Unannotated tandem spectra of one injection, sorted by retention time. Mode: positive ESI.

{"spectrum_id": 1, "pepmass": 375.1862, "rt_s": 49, "mz": [102.057,132.081,169.057,171.070,188.092,215.138,253.127,277.112,310.154,375.190], "rel_int": [279,380,260,398,299,292,241,260,236,1000]}

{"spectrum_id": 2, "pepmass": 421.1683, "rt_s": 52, "mz": [120.080,129.100,130.048,184.094,276.089,289.127,304.141,419.201,419.228,421.165], "rel_int": [238,372,384,268,259,243,241,260,315,1000]}

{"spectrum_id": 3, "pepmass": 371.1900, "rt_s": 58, "mz": [126.090,146.060,146.096,187.105,188.071,199.181,236.098,268.128,369.161,371.190], "rel_int": [117,109,122,125,140,96,98,165,101,1000]}

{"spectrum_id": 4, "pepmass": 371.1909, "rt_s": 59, "mz": [120.080,130.050,136.077,194.117,222.109,227.077,242.119,271.074,369.160,371.193], "rel_int": [141,166,138,186,227,146,138,133,139,1000]}

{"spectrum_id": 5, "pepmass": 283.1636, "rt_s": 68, "mz": [120.081,136.066,146.064,157.076,160.076,164.071,183.114,188.072,189.073,283.164], "rel_int": [225,305,287,208,232,252,325,245,212,1000]}

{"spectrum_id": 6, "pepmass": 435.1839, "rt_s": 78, "mz": [129.102,136.060,144.083,173.128,242.116,287.108,324.137,354.134,361.148,435.185], "rel_int": [229,218,375,200,207,277,216,227,190,1000]}

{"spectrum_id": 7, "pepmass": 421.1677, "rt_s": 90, "mz": [110.067,129.105,144.078,152.082,159.087,247.148,249.090,253.090,347.124,421.166], "rel_int": [225,242,302,209,231,222,212,300,292,1000]}

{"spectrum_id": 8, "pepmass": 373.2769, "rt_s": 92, "mz": [109.030,123.041,129.099,144.079,169.169,197.160,199.180,239.100,353.182,371.192], "rel_int": [217,236,724,323,224,221,226,232,271,1000]}

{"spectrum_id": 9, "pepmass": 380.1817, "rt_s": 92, "mz": [120.079,121.086,129.101,136.075,150.054,202.090,219.148,235.133,238.118,286.141], "rel_int": [1000,238,301,341,164,188,336,161,170,160]}

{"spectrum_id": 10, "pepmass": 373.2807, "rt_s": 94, "mz": [109.080,126.057,129.100,179.014,201.121,207.079,217.104,260.099,271.143,371.196], "rel_int": [161,146,296,154,160,168,149,164,161,1000]}

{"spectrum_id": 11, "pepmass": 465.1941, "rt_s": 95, "mz": [115.064,123.040,140.071,144.071,166.086,257.123,317.129,333.080,463.201,465.192], "rel_int": [205,202,229,171,182,178,178,200,195,1000]}

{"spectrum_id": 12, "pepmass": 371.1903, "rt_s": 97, "mz": [129.100,136.074,146.059,152.146,199.176,217.108,227.100,311.160,353.178,371.190], "rel_int": [252,161,161,144,238,187,178,153,158,1000]}

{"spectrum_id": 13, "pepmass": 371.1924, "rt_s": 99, "mz": [110.071,129.100,130.062,136.075,187.100,211.081,226.118,308.134,353.194,371.192], "rel_int": [172,178,147,163,175,163,187,161,159,1000]}

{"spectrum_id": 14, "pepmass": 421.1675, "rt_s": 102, "mz": [120.077,121.083,136.076,177.101,181.049,211.086,246.120,347.133,357.198,421.167], "rel_int": [260,178,236,176,189,390,183,276,188,1000]}

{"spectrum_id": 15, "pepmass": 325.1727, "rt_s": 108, "mz": [102.053,110.059,115.057,129.104,146.052,180.063,195.107,207.112,225.120,325.176], "rel_int": [234,258,209,201,199,264,260,1000,293,504]}

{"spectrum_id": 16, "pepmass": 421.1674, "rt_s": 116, "mz": [132.074,137.026,160.098,208.096,273.093,304.139,347.128,357.221,403.174,421.168], "rel_int": [74,83,84,89,84,85,197,84,70,1000]}

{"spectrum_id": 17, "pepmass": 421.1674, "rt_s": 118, "mz": [120.082,130.052,144.111,153.057,166.083,287.109,353.157,361.143,403.160,421.168], "rel_int": [79,79,63,83,87,73,63,86,158,1000]}

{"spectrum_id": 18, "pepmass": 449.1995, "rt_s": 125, "mz": [136.073,178.089,198.106,198.170,213.069,215.102,235.040,373.154,447.169,449.201], "rel_int": [187,195,137,132,142,162,139,150,164,1000]}

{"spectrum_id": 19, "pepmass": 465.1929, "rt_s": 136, "mz": [120.080,136.075,185.063,187.109,203.106,224.132,237.126,331.123,391.155,465.190], "rel_int": [212,295,163,179,201,158,241,186,205,1000]}

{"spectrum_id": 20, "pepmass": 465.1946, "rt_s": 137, "mz": [116.073,120.082,136.076,187.102,203.100,265.132,297.074,387.059,391.154,465.191], "rel_int": [369,288,316,211,331,228,211,188,237,1000]}

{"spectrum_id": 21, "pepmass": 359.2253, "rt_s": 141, "mz": [138.089,168.104,181.095,182.127,183.112,197.129,200.138,201.127,214.145,239.149], "rel_int": [222,309,257,403,1000,353,563,235,403,201]}

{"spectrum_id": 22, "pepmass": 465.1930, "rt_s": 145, "mz": [129.101,138.087,173.130,191.079,253.090,391.156,446.136,447.180,463.194,465.189], "rel_int": [162,177,189,155,155,238,158,227,177,1000]}

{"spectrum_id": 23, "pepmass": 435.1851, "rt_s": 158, "mz": [103.058,110.074,120.078,129.104,158.088,189.113,226.073,231.092,268.132,435.184], "rel_int": [292,282,303,356,284,271,242,266,242,1000]}

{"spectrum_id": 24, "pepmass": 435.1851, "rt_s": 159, "mz": [110.071,130.085,139.043,159.092,165.061,173.125,230.139,433.188,433.233,435.182], "rel_int": [187,205,203,252,229,185,185,279,179,1000]}

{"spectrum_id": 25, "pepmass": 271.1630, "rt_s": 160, "mz": [112.110,124.077,126.092,136.075,149.071,154.089,155.055,171.110,225.025,271.164], "rel_int": [196,194,227,399,209,260,203,203,209,1000]}

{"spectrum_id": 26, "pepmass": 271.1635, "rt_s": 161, "mz": [108.081,110.076,117.074,136.074,152.070,154.084,159.049,186.089,243.057,271.164], "rel_int": [124,158,124,302,163,186,133,120,121,1000]}

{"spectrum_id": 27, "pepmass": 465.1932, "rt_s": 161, "mz": [110.072,120.078,122.071,131.050,207.111,233.084,243.125,391.162,447.184,465.194], "rel_int": [133,117,113,111,192,109,120,102,143,1000]}

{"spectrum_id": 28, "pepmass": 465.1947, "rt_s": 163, "mz": [110.068,115.044,120.080,122.078,134.057,147.060,187.110,217.119,463.179,465.193], "rel_int": [139,128,181,155,136,141,152,139,171,1000]}

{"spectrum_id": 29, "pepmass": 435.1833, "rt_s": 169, "mz": [114.064,129.103,130.066,136.073,164.117,287.107,292.141,361.144,362.146,435.184], "rel_int": [53,60,67,72,52,88,52,345,84,1000]}

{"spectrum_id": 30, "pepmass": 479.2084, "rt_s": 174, "mz": [120.080,136.076,193.061,217.082,279.131,284.137,331.225,405.180,461.200,479.208], "rel_int": [170,224,143,113,219,143,114,144,204,1000]}

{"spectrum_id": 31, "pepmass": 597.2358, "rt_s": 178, "mz": [116.070,143.119,217.114,314.166,349.128,403.145,538.218,579.224,595.252,597.236], "rel_int": [290,250,219,197,253,304,199,280,226,1000]}

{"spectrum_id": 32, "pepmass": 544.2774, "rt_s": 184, "mz": [182.096,213.137,240.100,242.117,245.129,259.142,274.154,356.159,368.158,385.185], "rel_int": [375,380,395,668,363,356,476,368,514,1000]}

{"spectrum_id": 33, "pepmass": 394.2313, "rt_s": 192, "mz": [116.069,120.081,136.073,176.069,182.107,185.166,195.080,201.127,234.128,332.168], "rel_int": [680,906,1000,461,468,670,572,492,552,488]}

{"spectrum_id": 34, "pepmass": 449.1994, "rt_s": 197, "mz": [120.082,136.076,141.064,173.132,201.119,213.074,216.133,253.151,447.178,449.197], "rel_int": [214,75,67,78,75,115,73,73,83,1000]}

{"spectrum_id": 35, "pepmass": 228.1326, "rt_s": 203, "mz": [128.051,153.060,154.064,155.066,156.075,180.069,181.075,182.078,199.085,200.090], "rel_int": [50,40,577,94,33,66,1000,286,728,89]}

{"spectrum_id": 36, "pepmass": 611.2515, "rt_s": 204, "mz": [130.056,197.074,206.112,213.070,232.106,276.147,417.173,477.200,609.265,611.249], "rel_int": [94,91,88,117,87,84,259,90,113,1000]}

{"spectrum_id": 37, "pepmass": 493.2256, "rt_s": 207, "mz": [120.079,133.061,157.132,173.130,257.081,260.084,279.130,331.084,332.098,493.224], "rel_int": [137,115,118,131,137,115,189,249,170,1000]}

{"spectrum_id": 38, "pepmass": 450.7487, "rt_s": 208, "mz": [129.102,136.078,159.093,173.130,184.071,241.086,254.129,280.143,296.186,413.257], "rel_int": [753,1000,680,835,744,722,973,635,685,763]}

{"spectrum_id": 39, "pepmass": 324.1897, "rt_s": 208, "mz": [109.032,120.079,130.063,132.079,144.081,163.085,164.088,166.083,181.097,189.062], "rel_int": [141,180,154,164,147,781,207,157,1000,151]}

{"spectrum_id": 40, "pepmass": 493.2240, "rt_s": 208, "mz": [136.076,187.143,221.132,237.123,257.088,279.131,307.149,331.081,491.210,493.224], "rel_int": [237,215,139,220,147,272,136,233,194,1000]}

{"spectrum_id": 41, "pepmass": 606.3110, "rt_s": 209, "mz": [120.080,153.104,155.070,173.078,181.097,233.165,245.112,246.114,261.160,346.156], "rel_int": [115,76,205,78,90,225,1000,103,163,141]}

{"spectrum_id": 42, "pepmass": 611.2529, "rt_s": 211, "mz": [136.075,155.073,187.143,201.122,253.134,417.174,417.237,435.181,593.253,611.251], "rel_int": [53,49,43,43,42,139,40,40,58,1000]}

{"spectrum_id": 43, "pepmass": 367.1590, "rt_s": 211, "mz": [110.067,111.045,130.064,155.071,165.098,233.135,238.075,248.144,350.148,352.133], "rel_int": [958,692,692,923,822,829,953,704,710,1000]}

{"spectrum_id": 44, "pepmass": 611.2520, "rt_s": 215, "mz": [136.075,139.043,173.129,201.122,213.124,219.144,403.152,537.216,593.231,611.251], "rel_int": [442,233,213,270,245,228,226,236,241,1000]}

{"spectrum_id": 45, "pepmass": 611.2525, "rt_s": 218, "mz": [136.078,141.053,166.085,185.087,201.120,233.092,410.182,417.175,593.237,611.254], "rel_int": [126,78,94,78,86,83,79,133,132,1000]}

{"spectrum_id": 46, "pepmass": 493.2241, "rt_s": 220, "mz": [116.038,129.101,136.075,173.053,200.138,215.138,249.087,332.120,419.193,493.223], "rel_int": [74,79,78,76,77,134,101,75,145,1000]}

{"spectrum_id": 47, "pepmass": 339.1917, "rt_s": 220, "mz": [121.064,136.076,137.062,151.074,163.084,164.073,165.052,181.095,196.097,197.082], "rel_int": [87,308,104,101,97,177,105,119,1000,398]}

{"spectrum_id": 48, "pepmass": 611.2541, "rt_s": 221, "mz": [136.076,155.072,156.011,156.076,159.075,199.066,199.089,285.022,609.252,611.248], "rel_int": [290,312,617,377,288,311,314,295,332,1000]}

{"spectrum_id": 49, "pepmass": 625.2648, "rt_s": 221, "mz": [156.009,196.096,197.094,213.163,285.019,339.194,551.237,622.035,623.031,625.262], "rel_int": [174,893,261,200,347,244,179,1000,363,769]}

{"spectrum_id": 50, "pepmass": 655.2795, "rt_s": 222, "mz": [120.086,129.101,142.085,156.010,164.066,182.082,187.145,285.018,287.138,655.278], "rel_int": [92,92,191,102,91,129,96,82,191,1000]}

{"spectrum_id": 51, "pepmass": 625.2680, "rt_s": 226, "mz": [163.038,182.081,417.176,477.997,540.008,558.022,622.029,623.034,623.299,625.269], "rel_int": [115,114,136,132,190,148,1000,397,198,835]}

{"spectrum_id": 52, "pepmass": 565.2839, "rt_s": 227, "mz": [141.103,147.049,164.068,180.097,182.075,213.098,235.114,303.160,306.168,565.281], "rel_int": [125,111,118,141,146,121,107,123,108,1000]}

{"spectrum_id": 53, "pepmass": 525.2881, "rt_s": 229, "mz": [120.082,127.088,129.102,136.075,183.112,201.124,213.115,279.136,412.173,525.288], "rel_int": [231,124,140,129,146,216,132,178,151,1000]}

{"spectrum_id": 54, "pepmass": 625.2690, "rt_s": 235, "mz": [136.077,197.122,417.174,455.996,540.010,551.235,622.028,623.029,623.224,625.269], "rel_int": [141,78,162,92,158,79,929,319,81,1000]}

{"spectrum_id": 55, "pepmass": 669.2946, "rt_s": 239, "mz": [129.099,229.130,274.115,329.151,475.252,488.150,651.280,651.335,667.309,669.293], "rel_int": [77,79,89,89,78,92,89,79,128,1000]}

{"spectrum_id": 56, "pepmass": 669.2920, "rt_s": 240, "mz": [120.080,155.068,231.073,235.105,275.104,335.141,461.201,475.226,667.281,669.291], "rel_int": [95,146,90,145,117,87,124,109,185,1000]}

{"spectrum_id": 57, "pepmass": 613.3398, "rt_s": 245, "mz": [129.104,155.070,169.063,201.121,215.136,229.151,292.094,402.203,610.300,613.338], "rel_int": [66,39,38,57,52,46,45,41,54,1000]}

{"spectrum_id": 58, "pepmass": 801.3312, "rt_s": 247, "mz": [116.074,141.052,155.068,173.083,186.087,306.135,403.159,417.179,799.346,801.335], "rel_int": [73,104,116,75,77,70,69,69,115,1000]}

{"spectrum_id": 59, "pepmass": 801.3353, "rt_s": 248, "mz": [141.058,143.069,155.069,181.045,245.126,303.100,367.123,471.285,783.322,801.335], "rel_int": [53,48,126,56,49,49,50,49,67,1000]}

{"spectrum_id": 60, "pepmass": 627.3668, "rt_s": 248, "mz": [143.116,155.067,171.110,225.159,229.153,245.113,270.181,271.184,383.265,625.262], "rel_int": [247,185,340,260,198,1000,992,254,189,367]}

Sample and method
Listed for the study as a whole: Homo sapiens, Rattus norvegicus
Instrument: maXis
Preparation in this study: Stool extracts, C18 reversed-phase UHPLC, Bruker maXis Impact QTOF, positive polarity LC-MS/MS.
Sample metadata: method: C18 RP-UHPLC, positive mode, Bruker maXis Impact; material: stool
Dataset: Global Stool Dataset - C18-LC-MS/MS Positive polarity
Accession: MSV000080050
